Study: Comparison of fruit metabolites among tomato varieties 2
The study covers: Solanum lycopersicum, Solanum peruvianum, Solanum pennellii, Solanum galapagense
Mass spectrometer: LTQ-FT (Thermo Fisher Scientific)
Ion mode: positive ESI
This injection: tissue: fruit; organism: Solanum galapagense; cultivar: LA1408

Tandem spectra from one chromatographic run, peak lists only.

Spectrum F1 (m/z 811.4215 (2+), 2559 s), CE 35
    (666.376,19)
    (680.263,57)
    (681.019,10)
    (722.786,10)
    (723.495,6)
    (727.745,5)
    (728.550,4)
    (736.775,100)
    (737.487,36)
    (788.545,22)
    (793.580,12)
    (802.035,4)
    (1065.476,4)
    (1066.496,8)
    (1164.551,8)
    (1165.521,17)
    (1166.479,4)
    (1222.414,8)

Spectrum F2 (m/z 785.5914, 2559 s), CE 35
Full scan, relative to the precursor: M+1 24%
    (419.469,12)
    (424.358,23)
    (446.387,10)
    (500.167,20)
    (502.435,81)
    (503.340,14)
    (504.406,23)
    (505.331,43)
    (520.274,27)
    (521.575,43)
    (522.472,20)
    (523.290,10)
    (553.525,100)
    (602.505,19)
    (669.034,9)
    (672.858,15)
    (713.119,9)
    (769.099,28)

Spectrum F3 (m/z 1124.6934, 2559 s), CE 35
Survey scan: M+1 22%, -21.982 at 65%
    (994.540,4)
    (995.616,8)
    (1038.620,3)
    (1062.757,2)
    (1065.593,33)
    (1066.581,100)
    (1067.554,4)
    (1096.614,4)
    (1105.650,8)
    (1106.590,26)

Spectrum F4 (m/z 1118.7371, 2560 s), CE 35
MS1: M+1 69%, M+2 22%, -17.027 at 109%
    (430.430,23)
    (549.389,35)
    (612.306,40)
    (646.428,35)
    (682.752,10)
    (759.548,83)
    (926.234,49)
    (928.608,20)
    (956.747,52)
    (993.883,26)
    (1020.320,52)
    (1100.536,100)

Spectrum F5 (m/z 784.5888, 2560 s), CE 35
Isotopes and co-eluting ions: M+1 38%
    (253.177,14)
    (335.363,17)
    (478.755,15)
    (502.459,72)
    (504.355,100)
    (520.410,56)
    (522.664,19)
    (524.438,18)
    (561.183,15)
    (595.752,12)
    (599.184,15)
    (601.427,12)
    (628.501,35)
    (643.307,58)
    (671.439,9)
    (707.392,9)
    (756.390,27)
    (766.965,20)

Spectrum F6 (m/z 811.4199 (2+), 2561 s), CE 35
    (666.120,11)
    (666.882,3)
    (680.278,39)
    (681.058,10)
    (722.988,11)
    (728.123,5)
    (736.916,100)
    (737.910,3)
    (788.479,16)
    (793.707,8)
    (802.159,4)
    (995.388,4)
    (1066.492,5)
    (1164.603,9)
    (1165.548,13)
    (1166.555,5)
    (1221.636,3)
    (1222.560,6)

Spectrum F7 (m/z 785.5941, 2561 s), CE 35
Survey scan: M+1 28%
    (499.515,35)
    (502.375,59)
    (503.466,42)
    (504.258,37)
    (505.661,22)
    (520.401,44)
    (521.403,37)
    (538.948,19)
    (553.170,100)
    (559.696,22)
    (569.662,17)
    (601.552,22)
    (602.469,32)
    (656.974,33)
    (739.339,27)
    (749.399,14)
    (766.844,16)
    (767.543,16)

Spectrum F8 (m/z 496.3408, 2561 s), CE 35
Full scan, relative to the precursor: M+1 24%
    (184.155,39)
    (478.310,100)

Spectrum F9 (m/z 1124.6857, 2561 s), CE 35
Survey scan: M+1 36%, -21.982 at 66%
    (994.662,4)
    (995.636,7)
    (1038.699,3)
    (1065.585,22)
    (1066.590,100)
    (1067.587,3)
    (1096.572,4)
    (1105.726,7)
    (1106.618,25)

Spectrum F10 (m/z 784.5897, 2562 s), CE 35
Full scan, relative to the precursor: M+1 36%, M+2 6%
    (502.309,63)
    (504.393,28)
    (520.625,55)
    (522.527,54)
    (573.593,25)
    (586.362,15)
    (599.199,100)
    (601.602,34)
    (621.968,53)
    (643.553,11)
    (667.331,27)
    (725.436,21)
    (727.441,14)
    (749.210,28)
    (763.354,59)
    (766.472,41)
    (767.313,25)
    (768.058,23)

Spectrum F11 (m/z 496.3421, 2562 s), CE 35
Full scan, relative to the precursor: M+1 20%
    (184.159,42)
    (478.344,100)

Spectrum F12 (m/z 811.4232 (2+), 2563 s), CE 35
    (666.252,11)
    (667.104,4)
    (679.733,11)
    (680.361,39)
    (680.993,18)
    (723.002,19)
    (728.183,9)
    (736.770,100)
    (737.465,32)
    (788.704,22)
    (793.629,11)
    (802.138,5)
    (1065.417,6)
    (1066.440,8)
    (1164.674,10)
    (1165.582,19)
    (1166.559,6)
    (1222.531,10)

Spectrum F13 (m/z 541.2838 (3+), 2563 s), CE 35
    (491.343,12)
    (497.823,4)
    (509.712,9)
    (525.732,6)
    (679.979,4)
    (736.511,100)
    (737.410,3)

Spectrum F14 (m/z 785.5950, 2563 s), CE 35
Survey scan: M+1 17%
    (388.232,25)
    (502.481,88)
    (503.568,97)
    (504.449,72)
    (505.340,60)
    (509.355,27)
    (520.228,100)
    (521.351,69)
    (522.139,36)
    (523.354,41)
    (534.024,41)
    (553.490,51)
    (601.323,48)
    (644.333,29)
    (659.257,24)
    (739.508,61)
    (759.795,25)
    (766.915,59)

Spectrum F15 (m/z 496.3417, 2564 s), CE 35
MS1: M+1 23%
    (184.174,37)
    (478.358,100)

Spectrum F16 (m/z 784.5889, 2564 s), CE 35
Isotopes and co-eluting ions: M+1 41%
    (303.676,17)
    (395.197,13)
    (472.369,13)
    (502.463,59)
    (504.460,72)
    (520.375,100)
    (522.293,49)
    (554.415,28)
    (558.341,23)
    (590.481,10)
    (599.378,24)
    (601.541,12)
    (643.604,13)
    (654.570,23)
    (713.233,30)
    (724.125,10)
    (766.207,32)
    (767.450,17)

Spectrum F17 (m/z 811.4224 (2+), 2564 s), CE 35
    (666.299,9)
    (667.136,7)
    (680.248,49)
    (681.050,15)
    (722.773,12)
    (723.596,5)
    (728.492,6)
    (736.768,100)
    (737.570,37)
    (788.525,21)
    (793.659,10)
    (802.142,7)
    (1065.603,5)
    (1066.567,8)
    (1164.463,9)
    (1165.505,22)
    (1166.472,6)
    (1222.523,10)

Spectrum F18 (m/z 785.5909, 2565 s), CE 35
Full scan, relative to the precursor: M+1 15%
    (455.239,51)
    (502.452,94)
    (503.430,51)
    (504.432,81)
    (505.486,57)
    (517.629,29)
    (520.454,100)
    (521.337,31)
    (522.810,66)
    (553.428,74)
    (601.892,27)
    (620.757,30)
    (621.541,28)
    (644.537,53)
    (740.082,28)
    (750.408,22)
    (752.965,43)
    (762.639,21)

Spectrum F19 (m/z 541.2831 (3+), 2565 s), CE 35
    (491.364,15)
    (497.878,3)
    (509.679,7)
    (525.408,5)
    (526.045,3)
    (582.768,3)
    (680.151,5)
    (736.561,100)
    (737.473,2)

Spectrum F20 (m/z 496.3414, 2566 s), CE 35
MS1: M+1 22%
    (184.095,41)
    (478.300,100)

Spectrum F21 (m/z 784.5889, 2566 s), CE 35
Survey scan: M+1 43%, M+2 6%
    (338.252,13)
    (429.115,14)
    (443.310,14)
    (502.529,25)
    (504.673,47)
    (513.418,26)
    (520.517,100)
    (522.516,13)
    (556.322,22)
    (599.637,9)
    (601.965,11)
    (615.543,10)
    (638.720,15)
    (643.239,19)
    (674.886,14)
    (686.119,11)
    (748.382,14)
    (767.430,11)

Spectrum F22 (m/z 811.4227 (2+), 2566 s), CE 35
    (666.205,10)
    (667.148,5)
    (680.199,39)
    (680.913,17)
    (722.947,14)
    (728.102,7)
    (736.779,100)
    (737.505,45)
    (788.512,21)
    (793.695,9)
    (802.156,5)
    (995.416,5)
    (1066.445,8)
    (1164.491,7)
    (1165.518,21)
    (1166.585,6)
    (1221.550,4)
    (1222.530,9)

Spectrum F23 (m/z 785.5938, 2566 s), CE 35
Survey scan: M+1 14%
    (304.217,25)
    (320.999,22)
    (397.224,23)
    (478.469,48)
    (502.519,33)
    (504.680,28)
    (505.357,100)
    (516.366,24)
    (521.300,30)
    (553.384,73)
    (559.215,96)
    (600.570,22)
    (601.510,35)
    (644.137,47)
    (723.289,24)
    (731.369,35)
    (766.895,26)
    (767.850,24)

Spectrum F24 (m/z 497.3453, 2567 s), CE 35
    (184.101,26)
    (185.174,7)
    (479.291,100)

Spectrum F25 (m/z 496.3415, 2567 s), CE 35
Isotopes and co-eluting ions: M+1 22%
    (184.023,36)
    (478.346,100)

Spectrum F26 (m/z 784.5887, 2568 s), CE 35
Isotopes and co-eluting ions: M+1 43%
    (317.340,20)
    (331.306,22)
    (398.107,10)
    (411.412,15)
    (445.444,8)
    (502.495,41)
    (504.457,26)
    (520.305,100)
    (522.305,31)
    (548.568,27)
    (556.145,18)
    (599.482,80)
    (622.371,18)
    (642.309,8)
    (670.153,27)
    (712.515,9)
    (748.224,8)
    (766.551,20)

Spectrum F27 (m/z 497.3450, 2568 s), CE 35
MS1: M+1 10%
    (184.062,31)
    (185.158,7)
    (479.333,100)

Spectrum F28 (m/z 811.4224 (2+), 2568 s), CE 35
    (666.210,14)
    (667.067,5)
    (680.226,51)
    (680.962,12)
    (722.937,15)
    (728.455,6)
    (736.752,100)
    (737.459,28)
    (788.553,27)
    (793.252,4)
    (793.989,7)
    (1065.454,5)
    (1066.491,7)
    (1164.501,7)
    (1165.484,19)
    (1166.459,6)
    (1221.422,4)
    (1222.503,8)

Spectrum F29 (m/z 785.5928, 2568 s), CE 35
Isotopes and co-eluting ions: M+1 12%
    (351.400,22)
    (387.222,37)
    (474.474,12)
    (491.974,13)
    (502.488,50)
    (503.366,54)
    (504.413,48)
    (505.705,38)
    (520.394,49)
    (521.492,28)
    (522.351,24)
    (553.385,100)
    (558.557,14)
    (636.017,17)
    (643.729,10)
    (676.272,39)
    (726.124,30)
    (768.508,11)

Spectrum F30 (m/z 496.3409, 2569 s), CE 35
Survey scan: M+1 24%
    (184.073,38)
    (478.353,100)

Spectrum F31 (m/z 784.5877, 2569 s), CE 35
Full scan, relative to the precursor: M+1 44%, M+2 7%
    (334.361,52)
    (443.261,67)
    (445.861,22)
    (502.253,54)
    (504.324,57)
    (520.247,58)
    (522.540,86)
    (548.586,60)
    (560.490,100)
    (591.598,54)
    (592.787,20)
    (599.271,26)
    (601.414,28)
    (602.932,19)
    (686.554,28)
    (714.667,34)
    (765.584,39)
    (766.360,21)

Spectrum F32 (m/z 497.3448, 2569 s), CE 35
    (184.104,32)
    (185.116,7)
    (479.273,100)

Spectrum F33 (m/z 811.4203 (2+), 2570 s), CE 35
    (666.412,14)
    (679.810,6)
    (680.478,39)
    (722.803,7)
    (723.430,5)
    (728.004,5)
    (736.943,100)
    (737.977,4)
    (788.288,12)
    (789.002,7)
    (793.625,8)
    (802.142,4)
    (1065.555,4)
    (1066.510,5)
    (1164.544,6)
    (1165.533,15)
    (1166.578,4)
    (1222.630,8)

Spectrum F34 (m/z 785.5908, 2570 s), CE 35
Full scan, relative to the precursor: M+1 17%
    (299.223,18)
    (388.302,16)
    (407.999,18)
    (446.411,21)
    (478.462,35)
    (502.394,74)
    (504.410,23)
    (505.589,100)
    (520.465,40)
    (521.348,27)
    (553.409,40)
    (602.277,27)
    (603.384,14)
    (619.475,21)
    (713.024,24)
    (731.701,37)
    (735.330,19)
    (767.543,13)

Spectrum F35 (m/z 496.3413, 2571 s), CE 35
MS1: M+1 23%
    (184.161,38)
    (478.354,100)

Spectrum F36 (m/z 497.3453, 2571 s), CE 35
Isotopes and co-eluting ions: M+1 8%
    (184.058,30)
    (185.182,8)
    (479.354,100)

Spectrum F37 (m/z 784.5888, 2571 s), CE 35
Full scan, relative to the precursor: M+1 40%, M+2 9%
    (488.483,32)
    (500.277,19)
    (502.263,37)
    (504.254,47)
    (520.369,100)
    (522.583,24)
    (524.261,37)
    (531.291,11)
    (553.815,28)
    (572.510,11)
    (575.570,13)
    (599.310,72)
    (643.579,34)
    (686.593,21)
    (687.705,17)
    (701.980,43)
    (749.363,12)
    (766.301,40)

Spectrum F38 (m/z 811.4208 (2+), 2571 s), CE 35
    (666.147,13)
    (680.173,48)
    (680.995,14)
    (722.867,17)
    (727.664,4)
    (728.404,4)
    (736.758,100)
    (737.445,33)
    (788.528,23)
    (793.305,6)
    (793.968,6)
    (995.388,5)
    (1065.354,4)
    (1066.500,8)
    (1164.424,7)
    (1165.502,19)
    (1166.586,6)
    (1222.494,8)

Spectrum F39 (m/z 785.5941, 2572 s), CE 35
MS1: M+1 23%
    (425.366,14)
    (443.261,10)
    (501.273,10)
    (502.394,67)
    (503.381,15)
    (504.414,26)
    (505.433,67)
    (520.167,48)
    (521.136,13)
    (525.386,11)
    (553.425,100)
    (589.688,25)
    (595.471,14)
    (602.639,13)
    (644.675,42)
    (726.499,39)
    (739.739,27)
    (762.445,20)

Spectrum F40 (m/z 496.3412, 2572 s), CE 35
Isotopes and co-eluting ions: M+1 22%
    (184.063,36)
    (478.332,100)

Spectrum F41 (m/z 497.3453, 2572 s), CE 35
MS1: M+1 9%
    (184.046,30)
    (185.156,7)
    (479.298,100)

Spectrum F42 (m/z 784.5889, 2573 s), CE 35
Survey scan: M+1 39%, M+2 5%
    (303.343,11)
    (495.574,11)
    (502.326,62)
    (504.347,100)
    (516.295,16)
    (520.418,37)
    (522.314,5)
    (549.500,16)
    (556.928,3)
    (563.591,33)
    (599.568,32)
    (601.564,47)
    (616.553,16)
    (622.414,14)
    (643.543,83)
    (679.285,9)
    (731.440,10)

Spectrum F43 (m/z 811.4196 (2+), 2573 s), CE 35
    (666.486,15)
    (680.190,45)
    (681.059,15)
    (722.878,12)
    (727.993,5)
    (736.766,100)
    (737.531,34)
    (788.521,21)
    (793.597,10)
    (794.507,5)
    (801.975,5)
    (994.629,4)
    (1065.522,4)
    (1066.471,7)
    (1164.598,10)
    (1165.504,18)
    (1166.564,6)
    (1222.376,8)

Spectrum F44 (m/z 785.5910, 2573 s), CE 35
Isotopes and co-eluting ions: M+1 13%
    (351.381,25)
    (478.396,29)
    (501.871,32)
    (502.492,28)
    (503.508,26)
    (504.483,28)
    (505.483,36)
    (520.292,49)
    (521.527,24)
    (522.452,46)
    (523.674,24)
    (548.951,25)
    (553.375,100)
    (602.662,17)
    (644.559,29)
    (657.451,23)
    (658.069,16)
    (767.739,20)

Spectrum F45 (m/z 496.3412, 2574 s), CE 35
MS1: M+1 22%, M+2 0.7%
    (184.065,41)
    (478.444,100)

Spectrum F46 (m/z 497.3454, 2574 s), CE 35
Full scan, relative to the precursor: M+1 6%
    (184.137,30)
    (185.175,8)
    (479.317,100)

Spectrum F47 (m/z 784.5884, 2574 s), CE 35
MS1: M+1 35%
    (398.264,10)
    (468.453,6)
    (502.295,74)
    (504.390,100)
    (519.870,30)
    (520.507,72)
    (522.406,15)
    (558.724,19)
    (575.336,12)
    (599.562,30)
    (601.557,72)
    (621.348,10)
    (643.348,9)
    (661.963,8)
    (724.336,9)
    (738.320,16)
    (766.543,31)
    (767.327,8)

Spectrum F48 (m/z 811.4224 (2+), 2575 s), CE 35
    (665.818,5)
    (666.554,12)
    (679.789,13)
    (680.391,37)
    (681.042,10)
    (722.535,6)
    (723.285,10)
    (728.028,4)
    (736.737,100)
    (737.468,25)
    (788.292,17)
    (794.070,7)
    (1065.472,6)
    (1066.506,5)
    (1164.558,11)
    (1165.495,14)
    (1166.487,5)
    (1222.561,6)

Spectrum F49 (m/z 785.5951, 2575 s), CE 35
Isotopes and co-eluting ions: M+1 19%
    (419.407,39)
    (502.414,89)
    (503.673,45)
    (504.380,53)
    (505.355,62)
    (520.438,41)
    (521.133,16)
    (522.557,15)
    (523.519,29)
    (553.414,100)
    (590.481,14)
    (622.436,18)
    (657.059,63)
    (671.516,21)
    (695.222,26)
    (726.015,15)
    (733.246,12)
    (753.725,17)

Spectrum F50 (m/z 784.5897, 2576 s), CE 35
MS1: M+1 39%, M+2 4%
    (445.248,8)
    (446.245,20)
    (463.969,46)
    (502.438,100)
    (504.218,93)
    (520.449,45)
    (559.849,70)
    (573.543,13)
    (599.489,11)
    (601.488,13)
    (612.161,18)
    (643.287,14)
    (672.308,23)
    (686.674,29)
    (725.431,12)
    (741.740,13)
    (766.108,79)
    (767.041,13)

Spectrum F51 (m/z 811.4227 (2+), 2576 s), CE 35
    (666.206,11)
    (666.831,5)
    (680.218,46)
    (680.974,17)
    (722.850,13)
    (723.630,6)
    (727.791,4)
    (736.770,100)
    (737.470,30)
    (788.516,25)
    (793.265,5)
    (794.031,9)
    (1065.466,4)
    (1066.456,6)
    (1164.480,8)
    (1165.498,17)
    (1166.475,7)
    (1222.521,10)

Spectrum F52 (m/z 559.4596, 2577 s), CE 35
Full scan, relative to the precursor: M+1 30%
    (217.269,7)
    (253.202,16)
    (271.134,65)
    (289.009,7)
    (462.553,5)
    (471.796,8)
    (472.574,3)
    (523.188,9)
    (537.524,11)
    (541.134,100)

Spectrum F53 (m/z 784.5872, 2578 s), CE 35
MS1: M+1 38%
    (502.502,63)
    (504.388,100)
    (520.227,41)
    (522.043,17)
    (527.318,26)
    (555.037,31)
    (555.794,13)
    (599.406,49)
    (601.250,44)
    (622.286,22)
    (633.250,22)
    (643.501,43)
    (656.224,14)
    (681.513,47)
    (686.574,30)
    (731.307,19)
    (765.275,11)
    (766.388,12)

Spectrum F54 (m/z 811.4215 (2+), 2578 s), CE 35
    (308.385,4)
    (666.251,15)
    (667.045,4)
    (680.253,45)
    (681.003,17)
    (722.910,14)
    (728.017,5)
    (736.467,24)
    (737.094,100)
    (788.437,23)
    (793.620,11)
    (794.682,4)
    (1065.478,4)
    (1066.473,10)
    (1164.524,11)
    (1165.535,18)
    (1166.524,6)
    (1222.541,9)

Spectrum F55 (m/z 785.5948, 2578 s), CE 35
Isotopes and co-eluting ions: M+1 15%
    (274.296,29)
    (375.344,37)
    (497.984,72)
    (502.133,41)
    (503.523,35)
    (504.433,54)
    (505.433,100)
    (521.321,90)
    (522.390,32)
    (559.081,92)
    (602.743,33)
    (621.296,52)
    (622.661,32)
    (627.281,46)
    (656.934,78)
    (672.835,72)
    (698.799,37)
    (739.331,27)

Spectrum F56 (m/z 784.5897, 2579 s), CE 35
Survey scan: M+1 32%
    (443.262,19)
    (483.436,30)
    (496.278,20)
    (502.494,73)
    (504.400,87)
    (520.323,59)
    (522.349,65)
    (530.660,33)
    (546.142,20)
    (559.844,100)
    (575.250,19)
    (592.384,31)
    (601.551,21)
    (643.612,25)
    (712.532,22)
    (725.694,62)
    (728.196,22)
    (766.503,23)

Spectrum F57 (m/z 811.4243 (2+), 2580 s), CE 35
    (666.405,15)
    (680.386,52)
    (722.926,12)
    (728.084,6)
    (736.405,16)
    (737.070,100)
    (788.282,15)
    (788.980,7)
    (793.671,7)
    (794.486,3)
    (802.141,4)
    (995.578,3)
    (1065.444,6)
    (1066.512,7)
    (1164.491,7)
    (1165.479,16)
    (1166.511,7)
    (1222.524,6)

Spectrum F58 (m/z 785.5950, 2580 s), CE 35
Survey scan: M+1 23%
    (283.086,29)
    (444.957,27)
    (457.298,36)
    (473.401,47)
    (502.021,36)
    (503.019,69)
    (503.914,100)
    (505.464,35)
    (506.993,25)
    (520.472,93)
    (521.340,79)
    (553.244,40)
    (597.702,33)
    (601.349,46)
    (602.346,39)
    (644.139,27)
    (661.879,33)
    (703.882,28)

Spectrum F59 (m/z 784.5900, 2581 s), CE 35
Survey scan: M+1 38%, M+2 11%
    (283.240,8)
    (335.293,15)
    (360.793,11)
    (496.359,27)
    (502.408,26)
    (504.335,100)
    (520.361,52)
    (553.838,26)
    (591.143,18)
    (599.464,52)
    (601.718,6)
    (621.379,8)
    (643.572,19)
    (679.388,25)
    (686.538,8)
    (712.465,14)
    (749.827,8)
    (766.395,20)

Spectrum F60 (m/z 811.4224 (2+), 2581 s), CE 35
    (665.856,4)
    (666.536,8)
    (679.925,12)
    (680.544,41)
    (723.210,12)
    (728.149,5)
    (736.846,100)
    (737.494,27)
    (788.322,15)
    (789.028,8)
    (793.635,8)
    (802.187,4)
    (1066.431,8)
    (1164.570,8)
    (1165.531,18)
    (1166.603,5)
    (1221.557,4)
    (1222.517,9)

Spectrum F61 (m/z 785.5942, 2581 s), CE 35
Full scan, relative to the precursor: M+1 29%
    (473.106,20)
    (492.350,20)
    (502.077,75)
    (503.292,38)
    (504.469,67)
    (505.330,64)
    (521.324,80)
    (522.368,26)
    (523.581,61)
    (553.919,100)
    (560.600,63)
    (600.865,17)
    (657.079,43)
    (663.288,81)
    (694.451,39)
    (716.607,28)
    (760.083,35)
    (767.558,49)

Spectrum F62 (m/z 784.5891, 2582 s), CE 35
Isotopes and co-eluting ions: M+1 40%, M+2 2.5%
    (276.123,23)
    (387.317,25)
    (502.688,21)
    (504.443,100)
    (520.460,24)
    (522.445,35)
    (556.483,11)
    (575.218,18)
    (599.492,37)
    (601.403,19)
    (607.375,27)
    (615.651,41)
    (643.478,30)
    (668.479,11)
    (704.691,18)
    (738.239,29)
    (766.640,18)
    (767.342,33)

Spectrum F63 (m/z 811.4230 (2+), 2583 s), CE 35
    (666.189,9)
    (680.241,34)
    (680.948,10)
    (723.007,12)
    (728.087,3)
    (736.931,100)
    (737.879,6)
    (788.384,11)
    (789.104,6)
    (793.580,8)
    (794.501,3)
    (1065.462,3)
    (1066.444,5)
    (1164.525,5)
    (1165.525,15)
    (1166.521,3)
    (1221.479,2)
    (1222.464,6)

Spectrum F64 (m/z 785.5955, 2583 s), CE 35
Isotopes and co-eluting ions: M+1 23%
    (283.162,21)
    (502.305,52)
    (503.214,71)
    (504.499,39)
    (505.368,23)
    (522.295,27)
    (523.277,21)
    (528.162,26)
    (553.445,66)
    (621.585,56)
    (622.736,22)
    (688.403,39)
    (702.959,39)
    (741.445,54)
    (753.940,27)
    (762.443,51)
    (767.240,100)
    (775.939,25)

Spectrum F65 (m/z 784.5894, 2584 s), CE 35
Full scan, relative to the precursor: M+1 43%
    (283.278,39)
    (317.305,38)
    (492.054,50)
    (502.325,66)
    (504.409,32)
    (520.371,43)
    (522.184,45)
    (529.624,25)
    (531.991,25)
    (558.732,78)
    (559.383,45)
    (560.720,44)
    (591.587,24)
    (599.638,100)
    (643.474,49)
    (671.258,64)
    (766.235,33)
    (767.046,43)

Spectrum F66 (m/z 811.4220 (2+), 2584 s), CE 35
    (666.371,17)
    (680.212,55)
    (680.988,16)
    (722.930,19)
    (728.463,4)
    (736.760,100)
    (737.462,32)
    (788.468,27)
    (793.386,7)
    (794.028,9)
    (802.056,5)
    (995.411,4)
    (1065.526,5)
    (1066.480,7)
    (1164.490,6)
    (1165.564,20)
    (1166.453,5)
    (1222.454,12)

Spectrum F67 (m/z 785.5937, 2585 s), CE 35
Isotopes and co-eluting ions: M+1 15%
    (314.224,16)
    (341.353,19)
    (349.774,27)
    (502.424,100)
    (504.367,62)
    (505.237,38)
    (520.427,24)
    (523.168,22)
    (561.180,15)
    (592.821,19)
    (602.655,31)
    (621.208,37)
    (637.377,20)
    (657.090,55)
    (663.919,27)
    (739.628,14)
    (766.047,28)
    (767.470,32)

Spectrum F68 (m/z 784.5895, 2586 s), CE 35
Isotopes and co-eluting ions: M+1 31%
    (313.308,30)
    (314.170,29)
    (485.287,18)
    (502.212,90)
    (504.065,100)
    (520.388,30)
    (531.392,22)
    (573.487,62)
    (601.610,36)
    (643.473,19)
    (656.493,38)
    (672.278,19)
    (740.623,42)
    (748.527,39)
    (752.821,18)
    (765.146,53)
    (766.486,31)
    (767.505,28)

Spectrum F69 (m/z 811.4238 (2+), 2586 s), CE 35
    (456.230,4)
    (666.214,14)
    (666.927,4)
    (680.227,58)
    (680.907,15)
    (723.011,18)
    (728.176,9)
    (736.770,100)
    (737.461,32)
    (788.489,27)
    (794.037,7)
    (801.891,7)
    (1066.491,9)
    (1164.597,9)
    (1165.523,24)
    (1221.553,4)
    (1222.544,8)
    (1223.599,4)

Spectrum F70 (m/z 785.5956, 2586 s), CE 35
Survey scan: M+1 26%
    (478.555,13)
    (502.441,12)
    (503.473,30)
    (504.487,24)
    (505.398,16)
    (520.348,32)
    (521.333,24)
    (547.482,12)
    (553.489,100)
    (600.339,10)
    (607.161,11)
    (623.624,10)
    (643.934,10)
    (724.138,10)
    (735.632,12)
    (739.509,11)
    (747.614,12)
    (766.820,10)

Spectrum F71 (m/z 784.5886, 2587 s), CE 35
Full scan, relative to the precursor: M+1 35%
    (441.408,4)
    (502.390,61)
    (504.347,78)
    (520.332,100)
    (522.477,29)
    (525.971,14)
    (548.559,6)
    (591.431,10)
    (599.440,19)
    (601.638,12)
    (622.368,5)
    (654.641,10)
    (662.227,6)
    (725.358,21)
    (737.964,16)
    (758.562,8)
    (765.245,5)
    (766.407,21)

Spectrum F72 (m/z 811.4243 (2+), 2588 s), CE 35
    (308.259,2)
    (666.354,12)
    (680.399,47)
    (722.964,12)
    (728.561,5)
    (736.970,100)
    (737.950,5)
    (788.331,9)
    (788.970,6)
    (793.585,8)
    (995.383,2)
    (1065.402,4)
    (1066.495,6)
    (1164.553,7)
    (1165.555,15)
    (1166.543,5)
    (1222.581,7)
    (1223.610,3)

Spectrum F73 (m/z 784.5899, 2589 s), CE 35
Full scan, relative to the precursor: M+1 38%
    (317.322,15)
    (443.390,55)
    (480.393,36)
    (502.445,51)
    (503.591,13)
    (504.354,100)
    (520.342,91)
    (591.313,14)
    (599.403,53)
    (601.812,13)
    (604.261,13)
    (643.421,65)
    (652.898,14)
    (671.434,15)
    (672.499,20)
    (694.205,19)
    (738.682,29)
    (739.469,32)

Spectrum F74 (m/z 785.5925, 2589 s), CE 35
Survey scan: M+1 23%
    (488.940,17)
    (502.287,56)
    (503.315,19)
    (504.326,30)
    (505.531,16)
    (520.370,65)
    (521.263,25)
    (522.448,10)
    (553.289,100)
    (599.560,9)
    (621.362,32)
    (644.350,12)
    (657.137,11)
    (730.584,16)
    (739.733,9)
    (767.562,23)
    (769.330,21)
    (772.170,30)
